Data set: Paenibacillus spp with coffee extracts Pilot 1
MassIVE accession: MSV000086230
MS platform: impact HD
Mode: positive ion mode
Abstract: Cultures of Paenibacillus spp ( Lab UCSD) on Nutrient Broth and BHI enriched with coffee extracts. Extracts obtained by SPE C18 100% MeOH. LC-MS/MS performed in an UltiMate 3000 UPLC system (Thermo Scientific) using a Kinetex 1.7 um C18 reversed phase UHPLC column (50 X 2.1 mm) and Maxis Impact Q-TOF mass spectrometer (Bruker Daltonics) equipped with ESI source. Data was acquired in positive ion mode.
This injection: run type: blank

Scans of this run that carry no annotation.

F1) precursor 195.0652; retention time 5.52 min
mass/charge: 138.037; 110.039; 195.066; 123.012; 83.023; 109.006; 154.046; 139.040; 69.005; 98.025
Int.: 1000; 372; 228; 174; 118; 100; 57; 57; 34; 33

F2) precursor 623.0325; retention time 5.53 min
mass/charge: 540.004; 623.032; 477.984; 558.014; 393.961; 455.981; 475.987; 415.965; 413.969; 541.006
Int.: 1000; 905; 384; 376; 276; 259; 214; 149; 149; 124

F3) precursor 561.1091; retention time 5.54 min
mass/charge: 561.108; 559.515; 559.138; 128.923; 176.042
Int.: 1000; 189; 69; 62; 44

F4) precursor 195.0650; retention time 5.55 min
mass/charge: 138.037; 110.038; 195.065; 123.012; 83.023; 109.006; 139.039; 154.046; 70.025; 98.024
Int.: 1000; 320; 233; 224; 123; 68; 39; 37; 31; 29

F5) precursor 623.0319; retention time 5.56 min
mass/charge: 540.002; 623.032; 477.985; 558.014; 393.962; 475.987; 455.981; 413.970; 415.965; 331.942
Int.: 1000; 787; 388; 337; 229; 185; 177; 150; 135; 124

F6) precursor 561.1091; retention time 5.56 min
mass/charge: 561.108; 559.516; 519.260; 559.135; 128.925; 104.960; 544.104; 176.038
Int.: 1000; 183; 108; 69; 58; 56; 39; 37

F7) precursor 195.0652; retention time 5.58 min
mass/charge: 138.037; 110.038; 195.064; 123.012; 83.024; 109.007; 70.025; 139.041; 154.045; 132.927
Int.: 1000; 255; 237; 206; 75; 66; 62; 59; 49; 21

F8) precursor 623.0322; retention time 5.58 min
mass/charge: 540.004; 623.031; 558.015; 477.985; 475.989; 393.963; 455.982; 413.968; 331.942; 415.964
Int.: 1000; 867; 354; 339; 250; 218; 202; 155; 154; 128

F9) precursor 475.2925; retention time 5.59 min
mass/charge: 251.030; 307.095; 363.162; 308.099; 252.035; 364.166; 147.089; 473.339; 269.041; 419.229
Int.: 1000; 820; 614; 133; 132; 120; 48; 45; 35; 34

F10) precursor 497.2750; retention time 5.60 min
mass/charge: 497.275; 441.212; 442.214
Int.: 1000; 208; 145

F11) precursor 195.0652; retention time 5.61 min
mass/charge: 138.037; 110.039; 195.064; 123.012; 139.041; 83.023; 109.007; 70.024; 69.005; 154.046
Int.: 1000; 297; 204; 165; 61; 56; 45; 39; 39; 31

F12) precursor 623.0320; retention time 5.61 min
mass/charge: 540.003; 623.032; 477.984; 558.015; 475.988; 393.962; 455.981; 413.970; 415.964; 541.007
Int.: 1000; 839; 383; 335; 248; 235; 194; 157; 115; 114

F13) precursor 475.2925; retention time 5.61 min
mass/charge: 251.029; 307.096; 363.162; 252.032; 308.101; 364.166; 419.228; 309.102; 174.993; 269.045
Int.: 1000; 969; 622; 187; 178; 163; 55; 40; 26; 24

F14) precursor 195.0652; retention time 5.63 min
mass/charge: 138.037; 110.038; 123.012; 195.066; 83.023; 139.040; 109.006; 111.023; 154.045; 124.081
Int.: 1000; 327; 287; 221; 78; 52; 50; 30; 25; 25

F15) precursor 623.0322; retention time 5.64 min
mass/charge: 540.003; 623.031; 477.985; 558.014; 475.989; 393.963; 455.983; 413.971; 415.966; 331.942
Int.: 1000; 928; 430; 388; 271; 252; 208; 190; 136; 133

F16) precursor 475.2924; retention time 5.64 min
mass/charge: 251.030; 307.096; 363.162; 252.032; 308.101; 364.164; 325.106; 419.225; 269.043; 365.169
Int.: 1000; 829; 711; 173; 150; 141; 38; 32; 29; 29

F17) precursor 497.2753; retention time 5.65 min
mass/charge: 497.275; 441.211; 442.217; 385.148; 443.214; 235.035; 104.959
Int.: 1000; 371; 111; 33; 25; 24; 18

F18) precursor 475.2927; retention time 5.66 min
mass/charge: 251.029; 307.096; 363.162; 308.100; 252.033; 364.165; 147.089; 419.227; 253.035; 269.043
Int.: 1000; 677; 505; 157; 139; 104; 25; 24; 21; 20

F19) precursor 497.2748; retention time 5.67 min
mass/charge: 497.275; 441.210; 442.212; 385.146; 443.217; 104.959; 459.213
Int.: 1000; 356; 122; 43; 33; 26; 19

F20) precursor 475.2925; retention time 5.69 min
mass/charge: 251.029; 307.095; 363.162; 308.099; 252.032; 364.164; 419.228; 269.042; 253.036; 365.169
Int.: 1000; 859; 644; 178; 151; 135; 34; 29; 25; 23

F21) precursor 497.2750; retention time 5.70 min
mass/charge: 497.274; 441.209; 442.215; 385.147; 172.953
Int.: 1000; 314; 102; 73; 28

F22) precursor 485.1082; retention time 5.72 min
mass/charge: 485.107; 225.025; 226.023; 104.958; 224.045; 227.018; 300.048; 186.974; 223.048; 302.043
Int.: 1000; 54; 46; 35; 30; 29; 21; 18; 17; 15

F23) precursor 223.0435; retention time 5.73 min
mass/charge: 208.990; 207.011; 190.977; 209.991; 214.965; 208.012; 169.009; 210.984; 191.977; 91.020
Int.: 1000; 469; 463; 83; 80; 79; 78; 67; 66; 36

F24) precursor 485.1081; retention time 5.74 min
mass/charge: 485.108; 301.044; 225.039; 227.024; 223.043; 299.049; 226.023; 302.047; 224.044; 286.994
Int.: 1000; 56; 43; 31; 21; 21; 20; 19; 18; 15

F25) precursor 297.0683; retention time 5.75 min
mass/charge: 283.015; 266.982; 281.035; 265.003; 225.023; 284.017; 285.011; 248.971; 267.981; 268.980
Int.: 1000; 752; 500; 392; 367; 250; 210; 193; 170; 141

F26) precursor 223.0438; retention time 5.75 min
mass/charge: 208.991; 207.010; 190.978; 209.991; 169.010; 196.951; 208.011; 210.987; 191.981; 150.997
Int.: 1000; 632; 602; 107; 103; 92; 89; 84; 79; 59

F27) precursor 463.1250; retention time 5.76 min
mass/charge: 299.048; 225.024; 223.044; 281.036; 300.049; 226.024; 207.011; 284.995; 301.045; 283.018
Int.: 1000; 969; 558; 306; 275; 212; 208; 157; 145; 107

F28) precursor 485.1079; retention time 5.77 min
mass/charge: 485.107; 301.046; 225.026; 227.020; 300.050; 223.041; 224.043; 226.025; 299.047; 251.023
Int.: 1000; 49; 39; 36; 28; 21; 20; 16; 15; 12

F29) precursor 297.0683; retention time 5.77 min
mass/charge: 283.015; 266.982; 265.003; 225.023; 281.036; 248.970; 284.016; 267.983; 285.013; 207.011
Int.: 1000; 978; 476; 427; 407; 243; 226; 211; 152; 131

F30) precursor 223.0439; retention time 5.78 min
mass/charge: 208.990; 190.978; 207.010; 210.989; 169.010; 209.992; 192.977; 150.996; 196.955; 191.979
Int.: 1000; 616; 613; 122; 116; 109; 86; 85; 72; 69

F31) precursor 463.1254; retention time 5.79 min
mass/charge: 299.048; 225.024; 223.044; 281.036; 300.048; 207.011; 226.024; 301.046; 284.995; 224.045
Int.: 1000; 979; 556; 317; 295; 205; 205; 139; 135; 121

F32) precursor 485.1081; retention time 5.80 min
mass/charge: 485.108; 225.024; 301.043; 299.048; 300.047; 227.022; 223.043; 302.046; 209.008; 283.034
Int.: 1000; 45; 41; 28; 26; 23; 23; 22; 21; 20

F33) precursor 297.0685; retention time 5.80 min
mass/charge: 283.016; 266.983; 225.023; 265.003; 281.035; 248.970; 267.981; 284.013; 207.010; 268.981
Int.: 1000; 881; 488; 470; 337; 271; 171; 170; 157; 149

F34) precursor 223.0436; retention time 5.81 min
mass/charge: 208.990; 190.978; 207.011; 209.991; 169.008; 210.989; 150.998; 208.010; 192.977; 196.951
Int.: 1000; 954; 733; 203; 173; 167; 135; 106; 65; 63

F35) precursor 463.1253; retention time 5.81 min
mass/charge: 299.047; 225.023; 223.044; 281.036; 300.048; 226.024; 207.011; 301.047; 284.996; 283.017
Int.: 1000; 970; 494; 323; 309; 207; 183; 140; 138; 123

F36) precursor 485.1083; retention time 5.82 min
mass/charge: 485.106; 104.958; 225.025; 301.055; 195.065; 172.952
Int.: 1000; 85; 48; 42; 34; 33

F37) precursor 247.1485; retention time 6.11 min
mass/charge: 124.056; 148.059; 165.088; 107.026; 120.050; 189.089; 154.048
Int.: 1000; 316; 130; 111; 98; 85; 54

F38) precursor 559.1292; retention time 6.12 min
mass/charge: 559.129; 357.058; 223.044; 301.045; 225.040; 286.991; 300.048; 284.993; 299.045; 356.059
Int.: 1000; 31; 31; 27; 25; 20; 18; 17; 14; 13

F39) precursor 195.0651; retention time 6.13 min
mass/charge: 138.037; 110.038; 195.065; 123.012; 83.023; 109.007; 139.040; 98.025; 111.040; 137.043
Int.: 1000; 335; 231; 196; 129; 71; 71; 43; 31; 25

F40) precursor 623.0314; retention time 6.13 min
mass/charge: 540.004; 623.032; 559.129; 477.985; 558.013; 560.130; 393.963; 475.988; 455.981; 415.967
Int.: 1000; 957; 747; 412; 340; 260; 246; 245; 228; 168

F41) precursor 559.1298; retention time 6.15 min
mass/charge: 559.129; 357.058; 301.045; 223.044; 299.048; 227.021; 225.029; 286.993; 224.044; 300.049
Int.: 1000; 53; 39; 32; 31; 25; 25; 25; 21; 19

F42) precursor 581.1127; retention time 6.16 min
mass/charge: 541.118; 299.048; 542.117; 543.118; 467.095; 281.037; 149.017; 136.971; 210.999; 167.031
Int.: 1000; 810; 528; 338; 309; 308; 242; 237; 212; 206

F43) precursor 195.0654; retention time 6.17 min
mass/charge: 138.037; 110.039; 195.065; 123.013; 139.038; 83.022; 98.023; 154.046; 72.041
Int.: 1000; 298; 256; 102; 71; 65; 48; 46; 25

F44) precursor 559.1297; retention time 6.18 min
mass/charge: 559.129; 357.057; 301.046; 286.994; 223.043; 225.026; 299.048; 227.020; 284.996; 300.048
Int.: 1000; 56; 47; 40; 40; 39; 36; 31; 30; 24

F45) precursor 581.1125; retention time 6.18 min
mass/charge: 541.117; 299.048; 542.119; 543.115; 467.098; 136.973; 210.999; 281.036; 167.031; 344.966
Int.: 1000; 814; 515; 389; 334; 289; 254; 237; 237; 225

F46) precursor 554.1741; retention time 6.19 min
mass/charge: 355.059; 223.044; 299.047; 225.024; 284.995; 356.060; 300.049; 281.036; 266.983; 224.044
Int.: 1000; 940; 925; 847; 630; 424; 278; 254; 234; 214

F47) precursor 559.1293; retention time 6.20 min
mass/charge: 559.129; 357.057; 301.046; 223.044; 286.993; 225.026; 299.047; 227.021; 300.048; 226.025
Int.: 1000; 45; 42; 37; 31; 30; 29; 29; 23; 19

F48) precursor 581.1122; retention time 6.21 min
mass/charge: 541.118; 299.047; 542.120; 167.030; 136.971; 467.098; 543.115; 149.017; 281.036; 210.999
Int.: 1000; 722; 674; 380; 363; 355; 310; 243; 241; 222

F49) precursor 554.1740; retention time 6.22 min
mass/charge: 355.060; 223.044; 299.048; 225.024; 284.995; 356.060; 300.048; 224.044; 357.057; 281.036
Int.: 1000; 940; 926; 818; 728; 383; 262; 245; 239; 235

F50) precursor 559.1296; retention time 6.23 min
mass/charge: 559.129; 357.058; 225.023; 223.044; 301.045; 286.994; 299.048; 227.019; 284.992; 300.049
Int.: 1000; 55; 52; 49; 48; 39; 38; 32; 26; 26

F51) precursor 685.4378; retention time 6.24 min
mass/charge: 685.437; 559.129
Int.: 1000; 8

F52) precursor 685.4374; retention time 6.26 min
mass/charge: 685.437; 519.256
Int.: 1000; 5

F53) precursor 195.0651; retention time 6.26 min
mass/charge: 138.037; 195.065; 110.038; 123.011; 83.023; 154.046; 70.026; 109.006; 139.040; 98.025
Int.: 1000; 252; 234; 174; 55; 51; 41; 37; 34; 27

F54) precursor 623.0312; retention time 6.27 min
mass/charge: 540.004; 623.032; 477.984; 558.014; 393.963; 455.983; 415.964; 475.992; 413.969; 331.942
Int.: 1000; 942; 413; 343; 219; 209; 196; 192; 174; 158

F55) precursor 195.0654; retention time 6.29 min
mass/charge: 138.037; 195.066; 110.038; 123.012; 139.041; 83.024; 69.005; 70.025; 154.048; 109.005
Int.: 1000; 341; 254; 134; 119; 82; 52; 47; 31; 26

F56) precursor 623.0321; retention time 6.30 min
mass/charge: 540.003; 623.032; 477.985; 558.016; 393.960; 475.989; 455.983; 413.969; 415.966; 351.950
Int.: 1000; 867; 372; 325; 222; 205; 197; 145; 123; 116

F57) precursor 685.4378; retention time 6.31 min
mass/charge: 685.437
Int.: 1000

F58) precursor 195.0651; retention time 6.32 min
mass/charge: 138.037; 110.038; 195.067; 123.011; 83.023; 109.006; 139.038; 111.039; 154.047; 81.007
Int.: 1000; 294; 229; 155; 122; 70; 39; 32; 25; 25

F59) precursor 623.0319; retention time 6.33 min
mass/charge: 540.003; 623.031; 477.984; 558.014; 475.990; 393.962; 455.983; 415.965; 331.940; 541.003
Int.: 1000; 807; 352; 254; 230; 216; 190; 152; 110; 102

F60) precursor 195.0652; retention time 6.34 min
mass/charge: 138.038; 110.039; 195.067; 123.012; 83.022; 139.039; 109.009; 111.021; 98.026; 70.026
Int.: 1000; 355; 319; 143; 98; 93; 69; 47; 40; 34

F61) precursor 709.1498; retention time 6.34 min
mass/charge: 709.149; 607.394; 495.263; 551.326; 663.449; 707.182; 496.265; 552.329; 559.122; 223.046
Int.: 1000; 39; 32; 26; 24; 23; 17; 16; 16; 15

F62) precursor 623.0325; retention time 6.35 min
mass/charge: 540.003; 623.030; 477.985; 558.014; 393.963; 475.989; 455.983; 415.967; 413.971; 331.943
Int.: 1000; 916; 406; 395; 304; 239; 213; 148; 147; 128

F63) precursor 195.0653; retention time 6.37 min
mass/charge: 138.037; 195.065; 110.038; 123.012; 70.025; 109.008; 98.027; 136.023; 154.045
Int.: 1000; 257; 225; 202; 77; 70; 54; 33; 26

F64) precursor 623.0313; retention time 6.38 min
mass/charge: 540.003; 623.030; 477.984; 558.015; 475.988; 393.962; 455.982; 331.941; 413.970; 415.968
Int.: 1000; 968; 388; 332; 270; 256; 224; 137; 134; 119

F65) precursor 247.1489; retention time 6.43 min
mass/charge: 124.056; 148.059; 107.028; 120.050; 125.058; 154.048
Int.: 1000; 333; 145; 77; 61; 44

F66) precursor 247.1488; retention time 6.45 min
mass/charge: 124.056; 148.060; 165.089; 107.027; 125.061; 166.088; 120.050; 189.091; 149.063
Int.: 1000; 235; 121; 105; 104; 60; 52; 48; 45

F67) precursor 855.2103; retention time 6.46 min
mass/charge: 855.209; 195.064; 663.454; 356.060; 357.056; 551.330; 355.059; 685.439; 495.264; 607.394
Int.: 1000; 205; 114; 104; 95; 94; 89; 84; 80; 80

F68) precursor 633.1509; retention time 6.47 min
mass/charge: 633.150; 631.475; 357.058; 299.048; 355.059; 356.060; 284.993; 286.990; 223.044; 361.014
Int.: 1000; 42; 38; 26; 23; 20; 19; 17; 17; 16

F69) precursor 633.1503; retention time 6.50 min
mass/charge: 633.150; 357.057; 355.060; 356.060; 223.044; 301.046; 284.994; 299.049; 225.036; 286.991
Int.: 1000; 62; 30; 29; 28; 25; 24; 23; 19; 19

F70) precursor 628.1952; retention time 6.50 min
mass/charge: 355.059; 223.043; 299.048; 284.995; 356.060; 225.024; 359.019; 357.056; 300.049; 371.091
Int.: 1000; 529; 521; 471; 415; 330; 249; 186; 156; 150

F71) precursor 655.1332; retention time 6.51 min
mass/charge: 467.096; 541.118; 210.999; 468.096; 542.119; 285.023; 543.118; 469.095; 615.139; 616.137
Int.: 1000; 752; 634; 461; 428; 296; 295; 221; 199; 151

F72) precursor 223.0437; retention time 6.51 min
mass/charge: 208.991; 207.011; 190.978; 209.991; 210.988; 196.952; 73.008; 208.012; 150.998; 169.011
Int.: 1000; 630; 534; 86; 74; 69; 66; 63; 63; 60

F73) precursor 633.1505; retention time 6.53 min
mass/charge: 633.150; 357.057; 223.044; 355.059; 356.060; 299.048; 301.046; 286.993; 225.026; 284.995
Int.: 1000; 72; 39; 36; 35; 32; 32; 29; 27; 27

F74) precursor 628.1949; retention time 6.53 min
mass/charge: 355.059; 299.048; 223.044; 284.995; 356.060; 225.024; 359.018; 357.058; 300.049; 281.036
Int.: 1000; 526; 514; 473; 396; 311; 259; 208; 164; 156

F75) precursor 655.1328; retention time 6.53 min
mass/charge: 467.096; 541.119; 210.999; 468.096; 542.119; 469.095; 615.138; 285.021; 543.118; 655.134
Int.: 1000; 757; 661; 462; 434; 273; 259; 251; 239; 162

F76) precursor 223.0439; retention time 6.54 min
mass/charge: 208.990; 190.978; 207.011; 209.991; 210.988; 169.009; 191.979; 150.998; 196.952; 73.008
Int.: 1000; 629; 624; 115; 102; 100; 78; 67; 67; 62

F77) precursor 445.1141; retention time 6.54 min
mass/charge: 359.018; 149.018; 167.030; 225.023; 360.018; 147.038; 341.008; 73.008; 342.988; 324.974
Int.: 1000; 693; 657; 629; 330; 295; 291; 280; 255; 191

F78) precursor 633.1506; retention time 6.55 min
mass/charge: 633.150; 357.058; 355.059; 223.044; 299.048; 301.046; 356.061; 284.996; 286.993; 225.027
Int.: 1000; 85; 51; 46; 45; 40; 40; 36; 32; 28

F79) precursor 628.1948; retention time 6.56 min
mass/charge: 355.059; 299.048; 223.044; 284.995; 356.060; 225.023; 359.018; 357.057; 300.048; 281.036
Int.: 1000; 561; 496; 481; 386; 327; 269; 207; 166; 155

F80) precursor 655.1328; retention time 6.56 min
mass/charge: 467.097; 541.118; 210.998; 542.118; 468.098; 285.023; 543.117; 469.095; 615.141; 655.129
Int.: 1000; 730; 570; 470; 435; 287; 274; 228; 201; 183

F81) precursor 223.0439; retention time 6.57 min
mass/charge: 208.990; 207.011; 190.978; 209.991; 210.989; 169.008; 196.955; 191.979; 132.984; 192.976
Int.: 1000; 644; 640; 97; 90; 88; 82; 73; 66; 58

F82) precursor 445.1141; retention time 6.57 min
mass/charge: 359.018; 225.023; 149.017; 167.030; 341.005; 360.018; 73.008; 147.038; 324.975; 342.990
Int.: 1000; 791; 744; 595; 422; 405; 353; 311; 284; 247

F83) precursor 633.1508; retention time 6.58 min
mass/charge: 633.150; 357.058; 355.059; 223.044; 356.059; 284.995; 301.046; 299.049; 225.026; 286.993
Int.: 1000; 79; 45; 42; 38; 35; 35; 34; 29; 28

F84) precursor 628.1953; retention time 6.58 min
mass/charge: 355.059; 299.048; 223.044; 284.995; 356.060; 225.024; 359.018; 357.058; 281.036; 300.049
Int.: 1000; 552; 499; 480; 375; 331; 277; 187; 156; 154

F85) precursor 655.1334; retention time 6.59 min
mass/charge: 467.096; 541.119; 210.999; 468.097; 542.119; 285.021; 469.095; 543.120; 615.138; 136.971
Int.: 1000; 870; 836; 582; 489; 348; 323; 299; 289; 212

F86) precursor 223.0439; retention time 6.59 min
mass/charge: 208.990; 207.011; 190.978; 209.992; 169.009; 196.954; 210.989; 73.008; 208.013; 180.957
Int.: 1000; 616; 575; 143; 125; 120; 111; 86; 67; 63

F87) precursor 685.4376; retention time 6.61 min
mass/charge: 685.437
Int.: 1000

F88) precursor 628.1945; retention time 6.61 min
mass/charge: 355.059; 299.048; 223.044; 284.995; 225.024; 356.061; 359.019; 357.058; 300.049; 224.045
Int.: 1000; 644; 512; 470; 334; 308; 241; 195; 187; 141

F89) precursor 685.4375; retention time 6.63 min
mass/charge: 685.437
Int.: 1000

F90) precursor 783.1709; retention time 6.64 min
mass/charge: 783.171; 781.201; 633.151; 299.052; 124.056; 355.063; 357.055; 356.062; 118.090; 780.203
Int.: 1000; 33; 28; 28; 27; 23; 17; 17; 17; 16

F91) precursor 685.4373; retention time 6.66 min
mass/charge: 685.437
Int.: 1000

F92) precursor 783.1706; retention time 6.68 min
mass/charge: 783.169; 781.203; 393.289; 413.256; 780.211; 414.262; 634.152; 124.055; 356.063; 116.111
Int.: 1000; 56; 43; 26; 26; 21; 20; 19; 15; 15

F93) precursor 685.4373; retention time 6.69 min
mass/charge: 685.437
Int.: 1000

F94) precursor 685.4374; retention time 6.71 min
mass/charge: 685.437
Int.: 1000

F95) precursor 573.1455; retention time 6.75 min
mass/charge: 573.145; 413.258; 299.048; 357.057; 239.063; 237.058; 184.866; 214.948; 186.970; 301.042
Int.: 1000; 130; 79; 57; 56; 49; 42; 41; 41; 39

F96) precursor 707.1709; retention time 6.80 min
mass/charge: 707.169; 551.327; 495.263; 357.058; 607.393; 355.061; 356.058; 299.050; 361.018; 663.455
Int.: 1000; 34; 32; 30; 26; 25; 23; 22; 20; 18

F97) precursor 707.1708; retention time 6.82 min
mass/charge: 707.170; 357.058; 355.059; 356.060; 223.043; 284.994; 299.048; 361.016; 301.046; 495.260
Int.: 1000; 40; 31; 25; 23; 20; 19; 17; 17; 15

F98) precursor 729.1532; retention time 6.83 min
mass/charge: 685.437; 686.440; 467.097; 687.444; 541.118; 285.023; 542.119; 468.097; 469.096; 543.117
Int.: 1000; 556; 140; 123; 114; 80; 63; 62; 43; 40

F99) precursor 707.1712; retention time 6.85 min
mass/charge: 707.171; 357.058; 355.059; 223.044; 356.061; 299.048; 361.016; 301.046; 359.019; 284.994
Int.: 1000; 46; 34; 24; 23; 23; 20; 19; 16; 16

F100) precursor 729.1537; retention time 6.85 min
mass/charge: 685.437; 686.441; 467.097; 541.118; 285.023; 687.444; 468.098; 542.119; 469.095; 543.116
Int.: 1000; 546; 215; 181; 126; 115; 102; 93; 68; 55
